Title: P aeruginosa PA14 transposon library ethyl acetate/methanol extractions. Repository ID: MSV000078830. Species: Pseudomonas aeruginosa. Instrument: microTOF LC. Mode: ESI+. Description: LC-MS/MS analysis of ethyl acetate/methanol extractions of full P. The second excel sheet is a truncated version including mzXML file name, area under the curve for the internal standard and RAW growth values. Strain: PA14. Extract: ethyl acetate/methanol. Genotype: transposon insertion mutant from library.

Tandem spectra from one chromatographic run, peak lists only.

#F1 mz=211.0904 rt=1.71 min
	70.0640 = 5%
	141.0579 = 5%
	142.0546 = 7%
	156.0659 = 5%
	168.0683 = 100%
	169.0674 = 16%
	174.9818 = 6%
	181.0740 = 9%
	182.0816 = 10%
	183.0922 = 34%
	191.0632 = 5%
	192.0682 = 7%
	196.0638 = 37%
	197.0668 = 7%

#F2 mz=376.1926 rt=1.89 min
	116.0708 = 17%
	125.0714 = 37%
	136.0789 = 18%
	153.1008 = 45%
	155.0815 = 22%
	229.1536 = 32%
	233.1251 = 56%
	239.1434 = 28%
	267.1342 = 32%
	294.1823 = 19%
	295.1810 = 17%
	312.1906 = 100%
	313.1928 = 19%
	358.1723 = 16%

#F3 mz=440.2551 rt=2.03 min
	167.0807 = 16%
	183.1496 = 20%
	184.1102 = 39%
	196.0624 = 30%
	211.1449 = 29%
	212.1045 = 100%
	213.0982 = 16%
	215.1438 = 12%
	227.1124 = 12%
	229.1501 = 27%
	230.1224 = 29%
	300.1720 = 11%
	309.1541 = 17%
	327.1700 = 16%

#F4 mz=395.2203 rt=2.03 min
	70.0668 = 21%
	110.0727 = 93%
	155.0922 = 45%
	165.1039 = 15%
	177.0763 = 18%
	217.1181 = 53%
	221.0984 = 19%
	227.1044 = 15%
	244.1643 = 15%
	249.0993 = 20%
	266.1256 = 100%
	267.1315 = 15%
	322.1765 = 17%
	363.1882 = 15%

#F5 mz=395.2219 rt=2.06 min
	70.0650 = 20%
	110.0724 = 100%
	155.0921 = 36%
	181.0938 = 10%
	217.1186 = 53%
	245.1149 = 16%
	248.1043 = 11%
	249.1009 = 57%
	266.1266 = 71%
	267.1292 = 9%
	328.1393 = 15%
	340.2104 = 11%
	345.1691 = 13%
	363.1823 = 10%

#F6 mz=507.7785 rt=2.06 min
	70.0705 = 29%
	110.0729 = 25%
	217.1178 = 100%
	266.1264 = 40%
	314.1740 = 61%
	318.1555 = 19%
	328.1819 = 21%
	345.1632 = 25%
	346.1594 = 34%
	347.1598 = 18%
	363.1752 = 37%
	364.1744 = 23%
	474.2122 = 26%
	476.2582 = 20%

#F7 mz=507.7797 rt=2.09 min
	191.0819 = 17%
	208.1065 = 16%
	217.1185 = 100%
	235.1176 = 14%
	237.1181 = 20%
	266.1228 = 43%
	314.1710 = 59%
	328.1804 = 17%
	345.1620 = 20%
	346.1531 = 21%
	363.1741 = 42%
	473.2269 = 16%
	474.2065 = 35%
	491.2337 = 15%

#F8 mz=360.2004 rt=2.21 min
	147.0589 = 9%
	169.0748 = 9%
	201.1100 = 14%
	203.0974 = 9%
	215.0780 = 12%
	217.1331 = 9%
	225.0626 = 10%
	229.1542 = 100%
	230.1561 = 10%
	238.0586 = 9%
	247.1223 = 13%
	257.1111 = 9%
	329.0267 = 9%
	332.0862 = 10%

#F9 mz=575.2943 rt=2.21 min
	70.0672 = 14%
	217.1335 = 56%
	218.1242 = 14%
	226.1165 = 49%
	244.1310 = 40%
	245.1305 = 100%
	314.1408 = 14%
	316.1533 = 17%
	323.1705 = 18%
	331.1593 = 93%
	350.2012 = 22%
	428.2072 = 96%
	447.2532 = 97%
	530.2960 = 29%

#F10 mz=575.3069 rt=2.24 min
	120.0804 = 47%
	198.1263 = 13%
	216.0978 = 17%
	217.1306 = 100%
	218.1351 = 12%
	226.1205 = 38%
	227.1201 = 13%
	234.1079 = 22%
	245.1276 = 52%
	314.1365 = 16%
	331.1612 = 47%
	428.2137 = 93%
	429.2112 = 19%
	575.3117 = 20%

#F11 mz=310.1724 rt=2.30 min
	84.0820 = 19%
	120.0780 = 28%
	130.0874 = 19%
	147.1125 = 45%
	157.0952 = 9%
	171.0783 = 9%
	183.1389 = 9%
	217.1315 = 42%
	226.1508 = 17%
	227.1133 = 17%
	242.1280 = 9%
	244.1658 = 100%
	245.1372 = 20%
	300.1654 = 11%

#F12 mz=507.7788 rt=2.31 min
	110.0704 = 14%
	155.0936 = 18%
	213.1281 = 9%
	217.1181 = 100%
	235.1188 = 14%
	237.1164 = 24%
	246.1216 = 14%
	266.1216 = 10%
	314.1674 = 24%
	345.1684 = 20%
	346.1535 = 16%
	363.1827 = 25%
	473.2357 = 10%
	474.2156 = 26%

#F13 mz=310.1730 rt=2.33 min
	70.0682 = 22%
	84.0813 = 13%
	104.0557 = 12%
	120.0818 = 39%
	124.0740 = 4%
	129.1030 = 12%
	130.0864 = 17%
	147.1129 = 27%
	217.1337 = 36%
	221.0933 = 5%
	226.1496 = 9%
	244.1668 = 100%
	245.1383 = 11%
	300.1697 = 10%

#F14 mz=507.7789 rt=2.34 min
	110.0701 = 24%
	116.0712 = 58%
	201.1072 = 27%
	208.1105 = 32%
	217.1185 = 98%
	249.0982 = 32%
	266.1219 = 42%
	314.1720 = 100%
	328.1620 = 33%
	345.1647 = 30%
	346.1572 = 61%
	363.1731 = 77%
	392.1644 = 23%
	474.2049 = 41%

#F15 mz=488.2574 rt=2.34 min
	70.0692 = 14%
	120.0830 = 27%
	136.0752 = 19%
	147.0744 = 27%
	183.1487 = 32%
	211.1460 = 17%
	217.1334 = 56%
	233.1243 = 15%
	244.1293 = 100%
	245.1282 = 43%
	261.1246 = 27%
	279.1376 = 15%
	341.1824 = 87%
	342.1929 = 18%

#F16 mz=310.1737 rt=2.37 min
	70.0667 = 27%
	84.0825 = 12%
	104.0552 = 10%
	120.0836 = 38%
	129.1040 = 11%
	130.0865 = 11%
	147.1142 = 37%
	181.1053 = 7%
	217.1342 = 61%
	218.1383 = 7%
	226.1535 = 24%
	227.1401 = 7%
	244.1665 = 100%
	300.1691 = 12%

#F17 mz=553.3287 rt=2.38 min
	86.0991 = 11%
	167.0833 = 14%
	183.1481 = 26%
	195.0759 = 14%
	211.1398 = 22%
	212.1033 = 35%
	229.1563 = 100%
	230.1135 = 26%
	239.1404 = 9%
	244.1313 = 36%
	309.1426 = 19%
	325.1897 = 14%
	343.2020 = 11%
	440.2549 = 12%

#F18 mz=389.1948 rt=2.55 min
	157.0564 = 32%
	251.1073 = 44%
	252.0990 = 35%
	264.1215 = 19%
	271.1273 = 24%
	278.1266 = 23%
	300.1411 = 40%
	336.6664 = 18%
	345.6686 = 100%
	346.1684 = 35%
	347.1693 = 30%
	348.1490 = 17%
	349.1523 = 87%
	365.1730 = 30%

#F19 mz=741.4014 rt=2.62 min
	155.0788 = 26%
	183.1454 = 27%
	213.0885 = 16%
	217.1369 = 14%
	230.1137 = 100%
	240.1619 = 18%
	245.1293 = 14%
	252.1364 = 18%
	302.1487 = 28%
	337.2185 = 68%
	365.2244 = 14%
	484.2987 = 19%
	512.2863 = 35%
	741.3995 = 33%

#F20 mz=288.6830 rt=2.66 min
	70.0662 = 22%
	86.0973 = 11%
	110.0715 = 96%
	116.0726 = 20%
	178.1319 = 100%
	184.9374 = 10%
	188.0099 = 10%
	199.0934 = 10%
	204.0707 = 10%
	206.1308 = 16%
	223.1533 = 59%
	224.1569 = 20%
	251.1523 = 24%
	252.1545 = 12%

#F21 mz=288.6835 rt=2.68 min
	70.0667 = 20%
	84.0835 = 5%
	86.0974 = 6%
	95.0627 = 5%
	110.0722 = 100%
	116.0695 = 11%
	138.0645 = 7%
	178.1330 = 54%
	204.0926 = 3%
	207.1533 = 4%
	223.1577 = 45%
	224.1582 = 8%
	251.1476 = 24%
	252.1552 = 5%

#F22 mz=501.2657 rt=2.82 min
	136.0769 = 14%
	155.0810 = 32%
	183.1506 = 29%
	204.1369 = 10%
	213.0885 = 17%
	217.1317 = 16%
	230.1123 = 100%
	233.1293 = 14%
	252.1337 = 22%
	261.1224 = 12%
	301.1906 = 10%
	329.1827 = 9%
	337.2231 = 24%
	399.2000 = 9%

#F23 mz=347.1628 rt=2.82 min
	119.0504 = 40%
	136.0747 = 76%
	205.0827 = 26%
	271.1249 = 26%
	272.1310 = 23%
	276.1208 = 31%
	289.1080 = 22%
	292.1355 = 28%
	300.1409 = 30%
	301.1396 = 38%
	310.1478 = 84%
	319.1530 = 39%
	324.1411 = 37%
	345.6611 = 100%

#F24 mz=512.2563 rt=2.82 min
	70.0695 = 31%
	136.0781 = 99%
	217.1335 = 100%
	230.1134 = 52%
	233.1322 = 31%
	245.1348 = 28%
	252.1060 = 25%
	261.1243 = 26%
	337.2315 = 34%
	359.2002 = 41%
	373.2060 = 39%
	394.1963 = 31%
	430.2426 = 24%
	502.2694 = 39%

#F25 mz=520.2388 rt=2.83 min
	272.1331 = 21%
	300.1407 = 11%
	338.6615 = 15%
	345.6727 = 13%
	358.6542 = 14%
	372.6725 = 11%
	391.6825 = 43%
	392.1887 = 10%
	394.1912 = 19%
	430.1856 = 11%
	475.7268 = 100%
	476.2289 = 33%
	476.7296 = 12%
	511.7158 = 14%

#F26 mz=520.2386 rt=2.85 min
	136.0716 = 29%
	271.1151 = 13%
	272.1340 = 13%
	287.1190 = 15%
	310.1458 = 13%
	324.1504 = 16%
	338.1537 = 17%
	391.6745 = 43%
	392.1771 = 22%
	394.1885 = 25%
	464.2131 = 13%
	475.7224 = 100%
	476.2235 = 39%
	476.7308 = 22%

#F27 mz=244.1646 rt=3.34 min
	86.0943 = 10%
	132.0725 = 10%
	159.0674 = 73%
	167.0755 = 9%
	171.0619 = 14%
	172.0805 = 12%
	176.0666 = 9%
	179.0648 = 14%
	184.0796 = 13%
	185.0822 = 9%
	187.8967 = 11%
	198.0877 = 10%
	210.0973 = 22%
	244.1671 = 100%

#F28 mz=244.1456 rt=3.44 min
	130.0672 = 15%
	147.0668 = 15%
	158.0595 = 48%
	159.0699 = 100%
	160.0710 = 25%
	162.0550 = 20%
	172.0760 = 50%
	175.0641 = 14%
	183.0613 = 27%
	184.0746 = 17%
	185.0786 = 16%
	186.0900 = 27%
	197.0794 = 19%
	198.0875 = 26%

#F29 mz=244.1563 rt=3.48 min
	159.0676 = 100%
	160.0713 = 21%
	162.0562 = 12%
	169.0832 = 7%
	172.0747 = 15%
	173.0780 = 25%
	184.0756 = 28%
	185.0831 = 12%
	186.0906 = 15%
	196.0560 = 8%
	197.0762 = 10%
	198.0783 = 10%
	229.1064 = 8%
	242.1589 = 16%

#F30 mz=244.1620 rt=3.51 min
	119.0356 = 11%
	130.0695 = 18%
	146.0635 = 14%
	158.0610 = 20%
	159.0700 = 100%
	160.0720 = 33%
	162.0563 = 15%
	172.0743 = 44%
	173.0850 = 17%
	175.0611 = 12%
	183.0659 = 22%
	184.0785 = 63%
	184.9460 = 11%
	185.0777 = 34%

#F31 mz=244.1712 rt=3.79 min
	130.0657 = 6%
	146.0576 = 7%
	159.0686 = 40%
	160.0696 = 4%
	172.0747 = 14%
	173.0796 = 4%
	174.0862 = 6%
	175.0600 = 5%
	184.0742 = 14%
	185.0833 = 4%
	186.1009 = 4%
	198.0875 = 4%
	242.1513 = 11%
	244.1701 = 100%

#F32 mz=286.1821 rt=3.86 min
	146.0586 = 23%
	158.0610 = 13%
	159.0678 = 72%
	160.0775 = 15%
	174.0508 = 16%
	175.0582 = 27%
	183.0710 = 26%
	184.0752 = 43%
	185.0751 = 15%
	188.0640 = 26%
	198.0912 = 29%
	270.1889 = 21%
	284.1808 = 15%
	286.1784 = 100%

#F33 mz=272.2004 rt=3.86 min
	159.0677 = 36%
	160.0731 = 11%
	168.0866 = 4%
	172.0769 = 29%
	173.0791 = 10%
	175.0645 = 5%
	184.0738 = 37%
	185.0821 = 22%
	186.0889 = 12%
	198.0893 = 10%
	221.9278 = 4%
	256.1720 = 5%
	270.1857 = 47%
	272.1996 = 100%

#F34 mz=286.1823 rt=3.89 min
	147.0705 = 11%
	159.0663 = 30%
	160.0753 = 14%
	162.0570 = 18%
	172.0730 = 21%
	175.0669 = 8%
	184.0732 = 33%
	185.0830 = 15%
	186.0641 = 15%
	198.0914 = 29%
	199.0940 = 18%
	214.1286 = 9%
	240.1335 = 10%
	286.1783 = 100%

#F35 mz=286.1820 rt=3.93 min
	156.0817 = 12%
	158.0565 = 12%
	159.0685 = 50%
	160.0688 = 9%
	172.0739 = 30%
	175.0636 = 11%
	183.0645 = 13%
	184.0727 = 58%
	185.0769 = 22%
	186.0542 = 13%
	198.0927 = 32%
	199.0940 = 8%
	212.1088 = 7%
	286.1786 = 100%

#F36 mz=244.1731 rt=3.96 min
	146.0597 = 2%
	159.0674 = 60%
	160.0708 = 8%
	172.0755 = 16%
	173.0779 = 7%
	174.0833 = 1%
	186.0617 = 2%
	244.1695 = 100%

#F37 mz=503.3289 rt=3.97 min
	159.0660 = 6%
	211.0859 = 6%
	213.0723 = 7%
	242.1668 = 9%
	244.1696 = 100%
	245.1711 = 31%
	260.1622 = 68%
	261.1693 = 18%
	301.1979 = 10%
	387.2024 = 7%
	403.9740 = 8%
	424.0100 = 10%
	436.1579 = 7%
	483.2929 = 7%

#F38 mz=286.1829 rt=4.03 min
	130.0668 = 12%
	158.0628 = 12%
	159.0685 = 42%
	162.0545 = 25%
	172.0727 = 25%
	175.0616 = 19%
	183.0656 = 12%
	184.0747 = 41%
	186.0879 = 24%
	188.0698 = 11%
	198.0890 = 55%
	199.0942 = 12%
	212.1055 = 15%
	286.1801 = 100%

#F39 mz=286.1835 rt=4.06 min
	158.0572 = 20%
	159.0673 = 77%
	160.0697 = 12%
	162.0550 = 25%
	172.0761 = 21%
	175.0632 = 43%
	183.0669 = 21%
	184.0745 = 58%
	185.0840 = 17%
	186.0636 = 25%
	198.0908 = 63%
	199.0928 = 18%
	240.1394 = 14%
	286.1797 = 100%

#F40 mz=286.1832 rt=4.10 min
	158.0600 = 9%
	159.0674 = 35%
	160.0746 = 7%
	162.0568 = 17%
	172.0758 = 15%
	173.0786 = 6%
	175.0627 = 14%
	183.0661 = 7%
	184.0758 = 42%
	185.0807 = 12%
	186.0834 = 10%
	198.0908 = 40%
	226.1228 = 9%
	286.1800 = 100%

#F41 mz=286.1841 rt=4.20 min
	146.0595 = 12%
	158.0577 = 17%
	159.0681 = 100%
	160.0731 = 13%
	162.0546 = 29%
	172.0744 = 37%
	175.0592 = 19%
	183.0702 = 28%
	184.0751 = 57%
	185.0810 = 15%
	198.0902 = 81%
	199.0945 = 12%
	240.1345 = 10%
	284.1957 = 10%

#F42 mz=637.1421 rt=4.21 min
	175.0585 = 26%
	223.1158 = 10%
	259.1487 = 12%
	260.1616 = 100%
	261.1686 = 21%
	276.9458 = 27%
	289.0294 = 11%
	294.0010 = 10%
	294.9398 = 30%
	333.9932 = 14%
	446.8461 = 14%
	492.1054 = 12%
	534.0979 = 12%
	536.0837 = 54%

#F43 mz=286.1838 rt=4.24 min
	158.0605 = 11%
	159.0688 = 49%
	162.0543 = 23%
	172.0752 = 17%
	183.0662 = 17%
	184.0757 = 39%
	185.0810 = 13%
	186.0835 = 14%
	188.0698 = 9%
	198.0910 = 50%
	199.0963 = 11%
	212.1051 = 10%
	240.1374 = 12%
	286.1805 = 100%

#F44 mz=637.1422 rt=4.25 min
	175.0595 = 16%
	194.9511 = 15%
	260.1652 = 64%
	276.9229 = 36%
	289.0038 = 19%
	290.9882 = 16%
	294.9470 = 45%
	307.0271 = 26%
	333.9858 = 27%
	459.1077 = 17%
	460.0947 = 16%
	536.0861 = 100%
	537.0774 = 16%
	538.1005 = 15%

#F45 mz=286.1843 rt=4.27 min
	158.0596 = 9%
	159.0679 = 36%
	160.0732 = 7%
	162.0556 = 15%
	172.0752 = 14%
	175.0624 = 11%
	183.0681 = 12%
	184.0757 = 33%
	185.0813 = 12%
	188.0697 = 7%
	198.0900 = 36%
	199.0953 = 10%
	212.1071 = 10%
	286.1805 = 100%

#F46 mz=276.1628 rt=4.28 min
	146.0609 = 10%
	147.0654 = 9%
	159.0685 = 43%
	160.0710 = 4%
	162.0538 = 7%
	172.0741 = 17%
	173.0795 = 6%
	175.0627 = 35%
	186.0888 = 14%
	188.0713 = 7%
	202.0845 = 5%
	273.2078 = 9%
	274.1820 = 100%
	276.1641 = 8%

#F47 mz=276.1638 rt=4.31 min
	147.0644 = 6%
	159.0680 = 33%
	160.0685 = 7%
	162.0540 = 12%
	172.0753 = 12%
	173.0761 = 6%
	175.0617 = 36%
	176.0682 = 5%
	186.0899 = 15%
	188.0686 = 10%
	189.0789 = 5%
	273.2066 = 11%
	274.1813 = 100%
	276.1645 = 9%

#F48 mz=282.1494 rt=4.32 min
	158.0521 = 12%
	159.0665 = 100%
	160.0746 = 30%
	168.0736 = 13%
	172.0768 = 17%
	173.0813 = 14%
	184.0746 = 59%
	186.0874 = 15%
	187.9050 = 18%
	196.0829 = 36%
	197.0838 = 15%
	198.0898 = 42%
	212.1115 = 18%
	220.1650 = 12%

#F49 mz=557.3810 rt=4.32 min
	204.1982 = 8%
	239.9310 = 7%
	270.1837 = 84%
	271.1849 = 13%
	272.2025 = 79%
	273.2027 = 11%
	274.1358 = 6%
	286.1807 = 100%
	287.1819 = 17%
	288.1996 = 65%
	289.1858 = 7%
	298.2070 = 8%
	300.1931 = 9%
	350.0604 = 6%

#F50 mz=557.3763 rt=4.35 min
	159.0587 = 6%
	198.0875 = 5%
	199.1025 = 4%
	210.2171 = 5%
	270.1857 = 100%
	271.1863 = 19%
	272.2004 = 62%
	273.1946 = 6%
	284.1981 = 9%
	286.1765 = 62%
	287.1847 = 22%
	288.1936 = 32%
	289.1968 = 18%
	330.8565 = 5%

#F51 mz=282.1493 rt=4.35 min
	116.0505 = 27%
	159.0650 = 100%
	160.0731 = 30%
	172.0751 = 77%
	173.0851 = 32%
	176.0236 = 18%
	183.0636 = 38%
	184.0717 = 72%
	185.0788 = 17%
	186.0922 = 26%
	198.0941 = 38%
	226.1327 = 31%
	228.1525 = 17%
	280.2059 = 18%

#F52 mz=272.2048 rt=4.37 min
	130.0652 = 2%
	159.0689 = 48%
	160.0740 = 6%
	168.0806 = 5%
	169.0838 = 2%
	172.0763 = 21%
	173.0807 = 5%
	184.0770 = 33%
	185.0823 = 22%
	186.0896 = 7%
	198.0908 = 3%
	199.0979 = 1%
	270.1875 = 45%
	272.2027 = 100%

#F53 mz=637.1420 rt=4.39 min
	146.0612 = 16%
	188.0657 = 13%
	260.1654 = 100%
	261.1648 = 40%
	275.9122 = 17%
	276.9244 = 33%
	289.0102 = 24%
	294.9409 = 54%
	307.0224 = 14%
	334.9998 = 17%
	414.3941 = 14%
	459.1011 = 14%
	536.0878 = 78%
	537.0899 = 25%

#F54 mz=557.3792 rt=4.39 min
	160.0733 = 4%
	241.1474 = 4%
	270.1830 = 100%
	271.1850 = 27%
	272.2027 = 97%
	273.2021 = 19%
	284.2000 = 7%
	286.1796 = 63%
	287.1832 = 9%
	288.1959 = 49%
	289.1920 = 8%
	298.2153 = 6%
	360.1747 = 4%
	366.3217 = 5%

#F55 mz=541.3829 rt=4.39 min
	185.0851 = 3%
	270.1855 = 100%
	271.1882 = 18%
	272.2011 = 62%
	273.2027 = 10%
	274.2102 = 2%
	284.1978 = 4%

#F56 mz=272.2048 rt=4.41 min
	130.0654 = 1%
	158.0585 = 1%
	159.0687 = 51%
	160.0728 = 7%
	168.0802 = 4%
	172.0764 = 22%
	173.0809 = 6%
	175.0635 = 2%
	184.0763 = 26%
	185.0817 = 16%
	186.0896 = 6%
	198.0904 = 3%
	270.1868 = 42%
	272.2027 = 100%

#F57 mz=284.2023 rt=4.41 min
	158.0602 = 16%
	159.0672 = 80%
	160.0750 = 21%
	162.0553 = 42%
	172.0738 = 46%
	175.0641 = 30%
	183.0673 = 28%
	184.0760 = 78%
	185.0829 = 26%
	198.0913 = 100%
	199.0967 = 17%
	212.1103 = 16%
	240.1366 = 20%
	284.2006 = 21%

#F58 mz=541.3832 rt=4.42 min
	185.0799 = 5%
	212.1034 = 2%
	219.9481 = 2%
	265.0110 = 2%
	270.1834 = 100%
	271.1850 = 20%
	272.2006 = 92%
	273.2035 = 9%
	286.1790 = 7%

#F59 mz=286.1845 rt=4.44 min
	158.0590 = 12%
	159.0681 = 54%
	160.0743 = 7%
	162.0546 = 15%
	172.0753 = 18%
	175.0620 = 10%
	183.0676 = 13%
	184.0759 = 36%
	185.0820 = 12%
	186.0851 = 12%
	198.0915 = 41%
	199.0961 = 10%
	212.1074 = 9%
	286.1815 = 100%

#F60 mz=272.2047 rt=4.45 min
	158.0574 = 2%
	159.0683 = 43%
	160.0720 = 7%
	168.0804 = 4%
	172.0756 = 17%
	173.0813 = 5%
	175.0632 = 2%
	184.0757 = 21%
	185.0820 = 15%
	186.0892 = 7%
	198.0914 = 2%
	270.1861 = 41%
	272.2016 = 100%

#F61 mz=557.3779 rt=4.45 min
	172.0846 = 3%
	175.0612 = 2%
	186.0920 = 3%
	270.1839 = 71%
	271.1880 = 25%
	272.2006 = 83%
	273.2040 = 7%
	284.1971 = 6%
	286.1798 = 100%
	287.1848 = 16%
	288.1951 = 34%
	289.2018 = 7%
	296.1976 = 2%

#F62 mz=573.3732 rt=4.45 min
	198.0903 = 4%
	286.1804 = 100%
	287.1833 = 16%
	288.1938 = 30%
	289.1956 = 3%

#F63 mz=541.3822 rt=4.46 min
	184.0716 = 2%
	198.0873 = 2%
	270.0529 = 2%
	270.1830 = 100%
	271.1868 = 22%
	272.2015 = 80%
	273.2066 = 17%
	274.2141 = 3%
	286.0237 = 3%
	286.1783 = 22%
	288.1858 = 2%
	341.0201 = 2%
	386.4723 = 3%
	487.7187 = 2%

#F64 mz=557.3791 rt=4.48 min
	148.0809 = 3%
	159.0683 = 6%
	213.1101 = 4%
	270.1849 = 86%
	271.1852 = 11%
	272.1998 = 100%
	273.2058 = 10%
	284.2003 = 7%
	286.1800 = 61%
	287.1820 = 4%
	288.1949 = 61%
	289.1858 = 5%
	296.2010 = 4%
	300.1911 = 3%

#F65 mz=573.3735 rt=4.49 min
	183.1473 = 3%
	184.0715 = 4%
	219.1635 = 3%
	271.1886 = 3%
	272.1990 = 7%
	284.1988 = 4%
	286.1779 = 54%
	287.1827 = 10%
	288.1955 = 100%
	289.1967 = 17%
	299.2134 = 7%
	307.0010 = 3%
	362.2575 = 4%
	390.8368 = 3%

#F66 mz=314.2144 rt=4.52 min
	158.0553 = 23%
	160.0773 = 21%
	162.0614 = 15%
	172.0753 = 35%
	173.0738 = 17%
	175.0592 = 40%
	176.0731 = 22%
	184.0754 = 56%
	185.0822 = 24%
	196.0729 = 17%
	198.0866 = 41%
	202.0855 = 15%
	224.0980 = 16%
	314.2109 = 100%

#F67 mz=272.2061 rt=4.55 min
	158.0596 = 1%
	159.0690 = 47%
	160.0721 = 7%
	168.0810 = 5%
	169.0845 = 1%
	172.0768 = 23%
	173.0810 = 5%
	184.0770 = 30%
	185.0828 = 19%
	186.0897 = 7%
	198.0917 = 2%
	199.0958 = 1%
	270.1873 = 31%
	272.2039 = 100%

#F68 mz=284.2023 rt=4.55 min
	146.0598 = 17%
	147.0671 = 19%
	159.0668 = 87%
	160.0753 = 14%
	162.0584 = 10%
	172.0760 = 31%
	175.0630 = 29%
	183.0668 = 16%
	184.0753 = 41%
	186.0547 = 55%
	188.0698 = 20%
	198.0905 = 47%
	240.1369 = 14%
	284.2008 = 100%

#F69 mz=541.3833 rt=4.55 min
	270.1852 = 90%
	271.1872 = 15%
	272.2010 = 100%
	273.2025 = 14%

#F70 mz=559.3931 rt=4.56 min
	270.1842 = 43%
	271.1885 = 18%
	272.2000 = 100%
	273.2021 = 22%
	286.1840 = 3%
	288.1959 = 67%
	289.1988 = 16%

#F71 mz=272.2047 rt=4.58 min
	130.0659 = 1%
	146.0581 = 2%
	158.0596 = 1%
	159.0685 = 33%
	160.0713 = 4%
	172.0764 = 16%
	173.0812 = 4%
	175.0621 = 5%
	184.0760 = 14%
	185.0820 = 11%
	186.0872 = 4%
	198.0921 = 2%
	270.1864 = 21%
	272.2026 = 100%

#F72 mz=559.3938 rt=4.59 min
	159.0692 = 4%
	162.0553 = 4%
	269.2645 = 4%
	270.1843 = 59%
	271.1869 = 9%
	272.2015 = 77%
	273.2046 = 15%
	274.2015 = 5%
	286.1812 = 4%
	288.1949 = 100%
	289.2014 = 22%
	293.0148 = 3%
	298.2126 = 8%
	437.2008 = 3%

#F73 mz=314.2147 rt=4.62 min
	158.0602 = 10%
	159.0678 = 58%
	160.0726 = 10%
	162.0545 = 11%
	172.0761 = 32%
	175.0602 = 12%
	184.0760 = 17%
	185.0830 = 10%
	186.0854 = 6%
	198.0907 = 10%
	210.0921 = 8%
	216.0971 = 11%
	296.2021 = 9%
	314.2126 = 100%

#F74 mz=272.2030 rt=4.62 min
	147.0673 = 3%
	159.0676 = 42%
	160.0713 = 6%
	168.0832 = 2%
	172.0754 = 20%
	173.0836 = 2%
	175.0642 = 12%
	176.0676 = 3%
	184.0763 = 21%
	185.0829 = 15%
	186.0824 = 5%
	188.0734 = 3%
	270.1860 = 40%
	272.2015 = 100%

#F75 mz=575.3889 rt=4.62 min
	162.0716 = 3%
	236.1163 = 3%
	284.2007 = 5%
	286.1829 = 5%
	287.1906 = 4%
	288.1956 = 100%
	288.9944 = 3%
	289.2014 = 15%
	290.1976 = 12%
	298.2205 = 7%
	314.2130 = 20%
	316.2059 = 3%
	376.9635 = 3%
	490.7092 = 3%

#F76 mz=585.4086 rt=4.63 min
	245.0435 = 8%
	263.1157 = 10%
	270.1862 = 23%
	272.2011 = 15%
	284.2007 = 11%
	286.1906 = 12%
	288.1992 = 52%
	296.1978 = 16%
	297.2056 = 13%
	298.2170 = 100%
	299.2241 = 36%
	300.1971 = 10%
	312.1946 = 9%
	314.2111 = 44%

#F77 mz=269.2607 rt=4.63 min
	158.0604 = 6%
	159.0678 = 53%
	160.0713 = 5%
	167.0758 = 8%
	168.0788 = 13%
	172.0762 = 31%
	173.0839 = 4%
	180.0729 = 4%
	184.0762 = 100%
	185.0822 = 52%
	186.0830 = 18%
	188.0629 = 5%
	198.0899 = 12%
	212.0701 = 4%

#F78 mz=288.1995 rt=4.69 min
	146.0602 = 3%
	147.0685 = 6%
	159.0684 = 9%
	162.0549 = 3%
	172.0754 = 3%
	174.0538 = 2%
	175.0630 = 38%
	176.0663 = 3%
	186.0610 = 5%
	188.0702 = 8%
	189.0750 = 2%
	202.0855 = 2%
	286.1875 = 7%
	288.1969 = 100%

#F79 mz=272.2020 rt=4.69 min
	130.0655 = 4%
	146.0641 = 5%
	159.0690 = 31%
	161.0801 = 3%
	172.0742 = 24%
	173.0766 = 3%
	175.0620 = 21%
	176.0666 = 4%
	184.0744 = 27%
	185.0825 = 20%
	186.0628 = 5%
	188.0674 = 5%
	270.1855 = 48%
	272.2004 = 100%

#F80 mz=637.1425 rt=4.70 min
	260.1654 = 100%
	276.9222 = 29%
	289.0022 = 23%
	290.0103 = 31%
	293.9427 = 14%
	294.9388 = 75%
	307.0182 = 15%
	312.9490 = 23%
	333.9897 = 21%
	415.1291 = 12%
	459.1032 = 20%
	460.1219 = 12%
	536.0909 = 80%
	537.0831 = 39%

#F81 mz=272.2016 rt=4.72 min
	147.0656 = 6%
	159.0674 = 34%
	160.0731 = 9%
	168.0795 = 3%
	172.0751 = 16%
	173.0791 = 3%
	175.0623 = 26%
	176.0665 = 9%
	184.0751 = 30%
	185.0829 = 9%
	186.0862 = 12%
	188.0716 = 3%
	270.1862 = 43%
	272.2000 = 100%

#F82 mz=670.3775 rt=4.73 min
	71.0503 = 43%
	203.0160 = 27%
	211.1331 = 29%
	315.1078 = 88%
	321.2578 = 28%
	331.1328 = 29%
	347.1332 = 27%
	381.2600 = 100%
	391.1607 = 27%
	490.3128 = 30%
	503.2427 = 32%
	527.3120 = 48%
	537.2239 = 61%
	583.3712 = 31%

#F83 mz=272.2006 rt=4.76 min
	158.0618 = 4%
	159.0664 = 49%
	172.0768 = 14%
	173.0807 = 5%
	175.0631 = 19%
	184.0742 = 21%
	185.0795 = 10%
	186.0607 = 16%
	188.0708 = 6%
	189.0802 = 4%
	201.0770 = 4%
	202.0815 = 4%
	270.1850 = 37%
	272.1985 = 100%

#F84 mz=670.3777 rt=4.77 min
	85.0297 = 18%
	153.1261 = 50%
	171.1367 = 27%
	173.0096 = 18%
	185.0135 = 39%
	211.1244 = 39%
	263.0437 = 36%
	281.1272 = 29%
	315.1017 = 53%
	381.2661 = 100%
	409.1725 = 21%
	503.2453 = 34%
	527.3205 = 49%
	537.2072 = 19%

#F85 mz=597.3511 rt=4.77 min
	160.0715 = 3%
	167.0176 = 2%
	172.0718 = 7%
	286.1836 = 5%
	288.2003 = 2%
	297.2000 = 5%
	298.2154 = 100%
	299.2227 = 20%
	300.2157 = 5%
	301.1927 = 3%
	314.2097 = 13%
	315.2162 = 2%
	331.1409 = 3%
	419.1644 = 3%

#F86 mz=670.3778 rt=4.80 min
	153.1260 = 22%
	201.0045 = 15%
	207.0210 = 22%
	211.1366 = 14%
	245.0298 = 15%
	263.0511 = 20%
	315.1024 = 59%
	345.1640 = 15%
	381.2590 = 100%
	391.1393 = 18%
	503.2409 = 33%
	527.3168 = 15%
	538.2220 = 15%
	543.2858 = 13%

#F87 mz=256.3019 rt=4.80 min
	130.0655 = 5%
	146.0557 = 12%
	159.0665 = 6%
	175.0608 = 32%
	186.0536 = 58%
	187.0670 = 11%
	188.0699 = 17%
	195.1200 = 6%
	197.0837 = 8%
	198.9224 = 5%
	200.0658 = 8%
	209.1185 = 8%
	234.9363 = 7%
	256.2990 = 100%

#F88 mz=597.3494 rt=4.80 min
	162.0629 = 9%
	172.0800 = 9%
	263.0429 = 13%
	284.1956 = 21%
	286.1820 = 18%
	298.2184 = 34%
	299.2234 = 29%
	305.1276 = 11%
	314.2097 = 100%
	315.2098 = 12%
	414.8993 = 9%
	419.1662 = 12%
	437.1889 = 10%
	561.2851 = 10%

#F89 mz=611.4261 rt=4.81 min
	160.0729 = 9%
	293.0901 = 10%
	296.1992 = 29%
	297.1986 = 15%
	298.2117 = 100%
	299.2164 = 16%
	300.2320 = 13%
	314.2108 = 89%
	315.2104 = 42%
	323.2024 = 6%
	328.2294 = 11%
	379.7765 = 8%
	409.1804 = 6%
	455.2533 = 7%

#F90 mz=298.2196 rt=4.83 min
	159.0692 = 53%
	160.0716 = 9%
	172.0767 = 37%
	173.0810 = 11%
	183.0719 = 10%
	184.0749 = 17%
	185.0859 = 11%
	198.0916 = 7%
	199.0987 = 4%
	210.0928 = 15%
	211.0932 = 5%
	212.1033 = 4%
	296.2028 = 47%
	298.2162 = 100%

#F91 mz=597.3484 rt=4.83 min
	158.9946 = 12%
	182.9926 = 10%
	221.1099 = 14%
	284.1997 = 16%
	285.2072 = 14%
	286.2089 = 21%
	287.1160 = 13%
	288.2032 = 18%
	296.2025 = 12%
	298.2202 = 25%
	305.1284 = 13%
	314.2114 = 100%
	331.1550 = 11%
	334.9974 = 12%
